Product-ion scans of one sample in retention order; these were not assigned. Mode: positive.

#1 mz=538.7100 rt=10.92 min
++++ [>50%]: 265.964,282.313,521.576
+++ [20-50%]: 226.948,266.296,270.976,283.313,284.327,359.877,366.803,369.326,458.314,458.943,507.296,513.310,520.581,535.321,536.313

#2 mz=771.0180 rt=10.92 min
++++ [>50%]: 226.950,430.918,498.900
+++ [20-50%]: 158.964,294.940,329.179,358.196,362.926,566.894
++ [5-20%]: 217.104,237.228,265.961,381.260,432.889,433.908,441.296,463.248,726.353

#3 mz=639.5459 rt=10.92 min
++++ [>50%]: 189.099,244.174,272.196,366.338,463.299,569.309,629.478,637.592
+++ [20-50%]: 120.052,261.194,283.262,284.109,412.299,553.325,585.510,593.438,603.430,637.919

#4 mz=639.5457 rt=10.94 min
++++ [>50%]: 158.964,226.953,241.136,569.308,637.367,637.440
+++ [20-50%]: 159.964,162.998,214.150,227.945,283.275,317.157,336.935,371.163,470.961,504.958,607.360,637.639

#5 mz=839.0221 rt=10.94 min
++++ [>50%]: 226.951
+++ [20-50%]: 566.883,702.863
++ [5-20%]: 228.965,265.965,294.942,307.131,330.772,343.231,359.888,362.923,423.336,430.919,498.888,601.495,634.864,771.490,771.863

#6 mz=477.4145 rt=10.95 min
++++ [>50%]: 90.065,128.150,149.017,172.086,221.136,231.074,240.987,265.968,270.959,272.130,311.193,418.491,433.264,457.398,460.283,474.361,475.142,475.352

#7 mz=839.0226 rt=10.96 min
++++ [>50%]: 226.948
+++ [20-50%]: 158.966,362.926,566.893,634.880,702.869
++ [5-20%]: 129.987,212.021,227.954,252.871,294.945,429.343,430.918,442.310,498.896,635.882,768.455,771.487

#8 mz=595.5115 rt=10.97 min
++++ [>50%]: 158.962,173.078,184.889,193.097,226.951,254.294,315.177,318.913,388.845,391.848,456.835,525.290,526.303,593.451
+++ [20-50%]: 294.942,320.861,369.765,430.915

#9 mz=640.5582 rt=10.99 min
++++ [>50%]: 129.987,225.109,231.095,265.964,283.283,317.202,358.209,366.340,413.251,498.885,510.363,513.257,569.322,570.315,571.080,583.178,608.874,638.981

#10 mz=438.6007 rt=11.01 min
++++ [>50%]: 155.071,166.088,170.097,171.006,186.885,189.051,189.204,242.285,249.797,266.206,267.155,300.985,316.167,371.150,372.166,408.173,418.265,437.041

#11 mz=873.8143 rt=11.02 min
++++ [>50%]: 441.296,455.309
+++ [20-50%]: 226.951,438.497,442.295,456.319,566.883
++ [5-20%]: 158.962,228.948,253.072,329.169,362.926,430.907,439.500,474.176,608.873,702.868,770.830

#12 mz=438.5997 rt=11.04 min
++++ [>50%]: 135.003,214.252,232.901,301.134,301.179,305.153,305.250,313.150,315.146,315.811,353.117,358.250,361.194,371.158,372.157,381.215,393.353,436.250

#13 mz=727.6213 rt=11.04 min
++++ [>50%]: 226.949,246.082,252.877,657.382,683.458,685.447,725.441
+++ [20-50%]: 218.942,253.871,266.990,270.980,309.202,418.925,683.619,686.494,707.855,712.935,724.414

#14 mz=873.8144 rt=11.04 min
++++ [>50%]: 441.296,455.310
+++ [20-50%]: 226.950,442.308
++ [5-20%]: 158.966,242.933,257.153,265.960,268.967,332.815,336.940,362.925,438.510,443.314,456.316,479.104,566.890,634.888

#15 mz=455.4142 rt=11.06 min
++++ [>50%]: 57.088,216.923,265.969,311.280,337.848,373.301,374.925,381.985,385.255,413.263,414.270,452.191,452.792,453.208,453.297,453.366,453.397,453.516

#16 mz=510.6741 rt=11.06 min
++++ [>50%]: 258.284,282.316,441.302,507.319,507.800,508.330,508.547
+++ [20-50%]: 153.086,155.079,254.286,259.280,265.958,327.199,421.238,443.302,465.321,492.559,493.549

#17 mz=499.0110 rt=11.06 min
++++ [>50%]: 226.953,455.314
+++ [20-50%]: 456.311
++ [5-20%]: 158.964,158.989,184.883,294.936,319.140,320.869,359.212,362.931,388.868,405.154,430.898,442.304,456.351,457.261,496.578

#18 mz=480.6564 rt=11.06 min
++++ [>50%]: 441.297
+++ [20-50%]: 442.300,443.304
++ [5-20%]: 141.161,167.031,185.035,197.980,210.026,256.303,275.154,338.774,343.920,411.208,434.325,442.474,478.271,478.310,478.783

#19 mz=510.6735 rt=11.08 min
++++ [>50%]: 258.279,441.298,507.325,507.806,508.333
+++ [20-50%]: 228.239,254.287,255.281,282.313,338.379,418.242,427.192,442.299,469.799,473.121,482.525,492.557,508.302

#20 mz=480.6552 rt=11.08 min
++++ [>50%]: 441.296
++ [5-20%]: 149.022,149.094,171.090,228.266,260.078,275.159,289.187,290.186,391.123,413.243,437.269,442.302,442.959,459.966,477.320,478.300,478.482

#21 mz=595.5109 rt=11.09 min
++++ [>50%]: 184.886,185.888,226.950,320.864,362.925,436.388,509.263,525.293,593.375,593.422
+++ [20-50%]: 174.090,283.273,290.139,324.358,388.852,479.352,562.370,593.691

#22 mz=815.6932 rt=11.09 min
++++ [>50%]: 226.951,813.497
+++ [20-50%]: 158.962,184.883,216.924,270.985,287.144,379.170,381.258,385.232,389.256,404.949,410.296,419.276,455.318,456.835,543.928,633.350

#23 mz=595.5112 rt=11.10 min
++++ [>50%]: 173.074,226.949,294.939,362.927
+++ [20-50%]: 185.889,193.095,218.937,241.086,283.263,325.027,353.959,374.890,438.502,525.284,527.214,593.334,593.397,593.644

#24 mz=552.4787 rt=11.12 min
++++ [>50%]: 254.287,549.339,550.621
+++ [20-50%]: 158.966,232.971,245.908,413.139,481.076,485.361,492.540,497.323,504.243,508.544,549.571,549.596,550.225,550.560,550.820

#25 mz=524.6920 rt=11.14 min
++++ [>50%]: 455.313,522.590
+++ [20-50%]: 184.889,187.106,219.120,252.879,253.876,298.345,388.848,389.042,418.980,437.488,455.763,456.322,480.529,482.964,485.368,521.537

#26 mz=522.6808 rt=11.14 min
++++ [>50%]: 455.311
+++ [20-50%]: 92.055,184.886,268.298,311.204,320.866,441.304,444.436,456.320,479.342,519.818,520.371
++ [5-20%]: 135.107,177.113,282.309,319.934,437.475,520.834

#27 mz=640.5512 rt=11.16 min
++++ [>50%]: 158.968,226.949,355.200,393.315,500.893,569.320
+++ [20-50%]: 122.098,129.987,200.948,243.120,265.968,275.145,283.262,394.203,430.901,442.830,536.848,568.892

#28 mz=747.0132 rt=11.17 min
++++ [>50%]: 709.380
+++ [20-50%]: 710.386
++ [5-20%]: 132.985,158.966,200.952,227.966,244.923,252.877,320.862,339.162,349.013,472.896,474.934,520.338,711.376,744.166,744.827,745.413

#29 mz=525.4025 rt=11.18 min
++++ [>50%]: 455.310,456.314,522.560
+++ [20-50%]: 113.064,184.889,226.950,253.064,265.958,315.148,320.865,321.862,388.850,389.859,458.944,484.202,522.591,523.261,523.600

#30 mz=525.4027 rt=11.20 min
++++ [>50%]: 184.889,455.309,522.561,523.563
+++ [20-50%]: 208.996,265.962,284.303,287.152,320.863,371.133,388.853,430.908,435.227,456.276,456.321,484.334,523.261,523.642

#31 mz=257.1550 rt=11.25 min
++++ [>50%]: 170.072,180.182,190.901

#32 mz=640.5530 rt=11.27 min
++++ [>50%]: 226.953
+++ [20-50%]: 283.254,283.975,297.316,302.150,333.271,336.224,362.922,398.952,455.308,486.799,507.144,569.323,570.302,638.396,638.531,638.671,638.830

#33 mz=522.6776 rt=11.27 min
++++ [>50%]: 441.294,455.313,456.831,520.304
+++ [20-50%]: 184.889,201.067,256.253,268.299,270.273,294.188,442.304,443.355,459.269,464.511,485.298,519.307,520.365,520.835

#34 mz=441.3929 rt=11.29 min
++++ [>50%]: 438.506,439.508
++ [5-20%]: 304.974,372.158,438.240,439.243
+ [<5%]: 108.081,214.946,217.087,237.195,244.128,257.229,262.102,308.291,315.233,371.148,425.339,438.780

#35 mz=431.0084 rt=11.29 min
++++ [>50%]: 226.952
+++ [20-50%]: 158.967,429.320
++ [5-20%]: 129.992,141.164,144.087,161.091,162.047,168.982,228.957,294.941,296.041,311.289,358.193,374.107,376.219,397.229,429.170

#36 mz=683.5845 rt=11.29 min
++++ [>50%]: 170.969,175.961,226.954,265.985,267.145,268.966,281.062,311.300,320.872,326.870,353.082,430.920,441.268,613.370,614.344,680.508,681.425,681.468

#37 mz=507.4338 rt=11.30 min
++++ [>50%]: 254.285,282.315,437.237,441.299,463.352,469.341
+++ [20-50%]: 240.272,241.109,258.286,276.167,286.312,389.019,402.258,438.240,492.555,505.311,505.448,505.521

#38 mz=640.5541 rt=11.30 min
++++ [>50%]: 95.055,108.085,129.988,265.961,419.283,457.383,567.804,569.318,573.305,638.451
+++ [20-50%]: 158.970,214.151,347.159,383.209,438.988,637.385,637.724,638.322

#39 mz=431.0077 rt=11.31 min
++++ [>50%]: 226.952
++ [5-20%]: 79.075,90.976,129.985,141.164,149.026,158.965,228.961,252.874,297.154,312.336,362.927,397.749,428.289,429.285,429.320
+ [<5%]: 428.356,429.177

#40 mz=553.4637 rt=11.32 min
++++ [>50%]: 497.281,551.357
+++ [20-50%]: 498.283
++ [5-20%]: 122.098,184.890,265.973,420.889,441.221,442.225,493.558,498.369,499.284,550.508,550.633,551.628,551.838
+ [<5%]: 287.158,550.555

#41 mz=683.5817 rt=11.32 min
++++ [>50%]: 226.951
+++ [20-50%]: 133.087,150.127,158.962,159.120,227.169,256.961,275.136,288.108,384.059,482.283,614.334,617.358,635.324,639.564,651.876,681.311,681.406

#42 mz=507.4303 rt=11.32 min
++++ [>50%]: 254.290,258.279,283.315,438.236,441.296,442.296,463.352,464.360,469.323,492.544,505.081,505.326
+++ [20-50%]: 226.252,284.240,435.306,465.352,465.388,504.285

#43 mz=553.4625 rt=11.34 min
++++ [>50%]: 497.279
+++ [20-50%]: 498.281,551.353
++ [5-20%]: 441.214,492.554,499.284,550.626,551.825
+ [<5%]: 122.097,243.934,442.216,515.288

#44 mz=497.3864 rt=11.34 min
++++ [>50%]: 226.951
+++ [20-50%]: 362.926,455.307,456.307,495.399,495.562
++ [5-20%]: 158.963,289.124,294.936,309.164,382.328,401.785,430.912,494.542,495.248,495.282,495.340,495.527

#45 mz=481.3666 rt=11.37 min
++++ [>50%]: 441.293
+++ [20-50%]: 243.935,442.300,479.255
++ [5-20%]: 121.102,135.121,136.110,149.019,177.161,185.157,211.968,358.195,413.256,443.294,446.295,450.750,461.231,479.324

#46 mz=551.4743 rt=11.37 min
++++ [>50%]: 254.282,483.253,497.275,549.335
+++ [20-50%]: 111.040,129.985,158.965,232.128,265.963,282.313,283.309,345.901,481.141,481.261,482.255,493.590,498.280,548.852

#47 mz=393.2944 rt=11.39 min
++++ [>50%]: 158.963,208.107,253.169,367.145
+++ [20-50%]: 149.024,164.922,223.060,226.954,248.034,249.139,277.208,327.203,391.182,391.195,391.695

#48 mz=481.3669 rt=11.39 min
++++ [>50%]: 441.296
+++ [20-50%]: 149.030,173.085,224.134,242.296,254.287,315.960,442.300,447.281,478.539
++ [5-20%]: 175.950,228.267,355.106,434.342,438.340,441.341,443.329,479.842

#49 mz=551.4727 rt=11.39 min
++++ [>50%]: 481.260,492.550,549.328
+++ [20-50%]: 127.044,158.956,214.141,248.135,283.324,338.379,381.224,464.545,467.152,469.930,498.287,503.245,508.542,548.370,548.569

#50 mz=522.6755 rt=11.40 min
++++ [>50%]: 123.101,134.020,158.966,184.887,226.961,252.867,252.966,268.299,283.294,318.160,320.869,354.383,442.303,455.303,456.323,457.866,520.334,520.546

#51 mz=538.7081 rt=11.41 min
++++ [>50%]: 265.966,282.314,469.328
+++ [20-50%]: 184.898,226.950,231.928,264.935,270.282,283.317,287.300,453.773,470.336,472.810,473.201,520.579,521.585,536.396,536.578

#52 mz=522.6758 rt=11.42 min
++++ [>50%]: 102.094,184.892,207.095,253.058,261.129,313.327,319.016,320.862,347.209,388.851,404.838,455.313,456.847,457.837,477.370,492.548,494.523,521.171

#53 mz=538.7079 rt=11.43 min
++++ [>50%]: 226.948,265.960,266.956,268.302,282.316,286.312,336.934,469.323,470.335
+++ [20-50%]: 122.125,252.869,380.434,470.298,520.569,535.313,536.425,536.569,536.814

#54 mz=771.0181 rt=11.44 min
++++ [>50%]: 226.950
+++ [20-50%]: 158.962,362.925,430.915,498.901,566.889,634.870
++ [5-20%]: 197.970,254.285,257.066,401.927,466.332,485.351,499.898,570.304,605.921,769.434,769.508

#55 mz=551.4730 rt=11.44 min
++++ [>50%]: 81.980,282.316,481.260,482.263,492.541,493.564,548.563,549.310,549.345
+++ [20-50%]: 138.089,144.922,163.125,186.087,270.315,322.349,465.246,488.921,549.831

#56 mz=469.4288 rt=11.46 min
++++ [>50%]: 226.947,265.961,467.101,467.534
+++ [20-50%]: 158.965,172.116,175.009,240.278,303.146,332.927,333.948,390.351,408.206,427.337,431.024,466.320,467.248,467.265

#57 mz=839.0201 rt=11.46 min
++++ [>50%]: 226.950
+++ [20-50%]: 158.963,362.931,430.912,566.889,702.859
++ [5-20%]: 227.957,294.933,322.875,325.052,346.125,498.906,522.026,537.921,634.873,703.895,770.849,771.488

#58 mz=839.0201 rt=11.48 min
++++ [>50%]: 226.951,566.890
+++ [20-50%]: 158.963,265.961,362.925,430.914,498.902,634.875,702.870
++ [5-20%]: 227.954,261.143,431.913,458.371,770.850,771.478,772.491,835.471,835.520

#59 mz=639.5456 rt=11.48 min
++++ [>50%]: 111.038,158.964,185.082,197.975,226.952,256.244,283.264,336.170,362.936,401.935,489.094,569.324,625.508
+++ [20-50%]: 230.142,359.210,369.186,437.185,573.427

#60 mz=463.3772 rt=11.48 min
++++ [>50%]: 158.963,226.951
+++ [20-50%]: 228.945,251.182,275.161,391.197,393.208,420.723,461.224,461.284,461.368
++ [5-20%]: 127.040,256.956,288.155,352.806,362.920,377.184,421.335

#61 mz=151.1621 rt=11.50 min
++++ [>50%]: 135.104
++ [5-20%]: 104.054,106.063,107.073,108.076,120.081,134.095,134.124,136.105
+ [<5%]: 91.053,92.003,121.090,123.104,136.164,139.059

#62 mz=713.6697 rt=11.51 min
++++ [>50%]: 226.947,711.424
+++ [20-50%]: 90.976,158.965,216.097,229.144,232.979,260.048,265.953,271.098,284.962,309.099,309.981,445.953,469.949,651.881,677.411,710.459

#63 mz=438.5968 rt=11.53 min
++++ [>50%]: 172.131,181.140,189.107,212.236,217.107,235.998,236.980,242.287,253.883,255.219,286.324,303.187,371.053,401.277,419.230,422.148,436.191,436.229

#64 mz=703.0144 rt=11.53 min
++++ [>50%]: 226.950,430.914
+++ [20-50%]: 362.926,498.900,701.401
++ [5-20%]: 158.965,179.104,209.114,224.893,227.952,271.073,294.938,304.960,343.225,420.808,430.480,566.887,699.931

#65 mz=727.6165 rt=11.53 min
++++ [>50%]: 226.949,333.254,448.296,524.836,627.340,685.413,724.771
+++ [20-50%]: 145.099,210.050,229.967,315.230,362.921,425.146,442.853,517.743,694.908,695.369,724.088

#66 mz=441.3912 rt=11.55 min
++++ [>50%]: 438.502,439.505
+++ [20-50%]: 401.296
++ [5-20%]: 129.992,214.255,227.193,270.316,271.163,286.313,287.135,317.080,318.207,369.158,397.336,407.333,425.342,438.196,438.243

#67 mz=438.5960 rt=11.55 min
++++ [>50%]: 108.085,135.112,138.136,214.252,226.950,242.296,270.322,286.300,300.988,303.936,304.981,329.197,357.143,371.168,435.227,436.300,436.423,437.022

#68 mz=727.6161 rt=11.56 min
++++ [>50%]: 226.952,320.861,430.916,524.827,685.440
+++ [20-50%]: 226.249,249.139,269.965,281.182,283.224,330.849,386.183,434.899,501.291,592.815,656.297,686.426,725.647

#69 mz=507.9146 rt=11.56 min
++++ [>50%]: 254.279,258.281,286.310,469.326,492.543,493.556
+++ [20-50%]: 127.069,240.266,256.260,282.320,289.785,326.348,414.756,437.229,470.336,504.203,505.323,505.510

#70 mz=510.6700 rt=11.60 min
++++ [>50%]: 441.296,508.545
+++ [20-50%]: 129.988,199.074,254.280,258.278,259.283,469.327,469.384,493.548,507.312,507.802,508.334
++ [5-20%]: 133.101,226.946,441.773,470.315,492.554

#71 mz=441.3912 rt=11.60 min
++++ [>50%]: 438.499,439.503
++ [5-20%]: 123.037,127.111,214.252,240.269,245.064,270.980,283.318,287.112,307.017,341.204,355.257,371.084,373.149,374.176,438.235,439.304

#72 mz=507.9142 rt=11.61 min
++++ [>50%]: 254.283,437.237,441.292,469.328,492.558
+++ [20-50%]: 129.983,213.115,214.083,226.953,268.956,304.970,376.234,384.172,445.709,464.529,504.522,505.338,506.338

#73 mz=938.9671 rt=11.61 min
++++ [>50%]: 226.950
+++ [20-50%]: 158.968,362.926
++ [5-20%]: 117.092,190.096,227.954,265.953,283.258,325.138,431.917,442.317,446.856,472.332,566.890,634.884,702.855,702.934,870.820

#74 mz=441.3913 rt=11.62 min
++++ [>50%]: 438.502,439.508
++ [5-20%]: 165.083,191.099,226.950,229.032,236.983,237.992,305.106,315.148,316.170,341.197,371.161,404.907,438.230,439.146,439.242,439.346

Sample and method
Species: Cyanobacteria
Acquired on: maXis
Preparation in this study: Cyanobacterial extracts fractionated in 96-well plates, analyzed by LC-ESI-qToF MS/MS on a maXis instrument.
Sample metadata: method: LC-ESI-qToF MS/MS, maXis
Data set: Cyanobacteria
MassIVE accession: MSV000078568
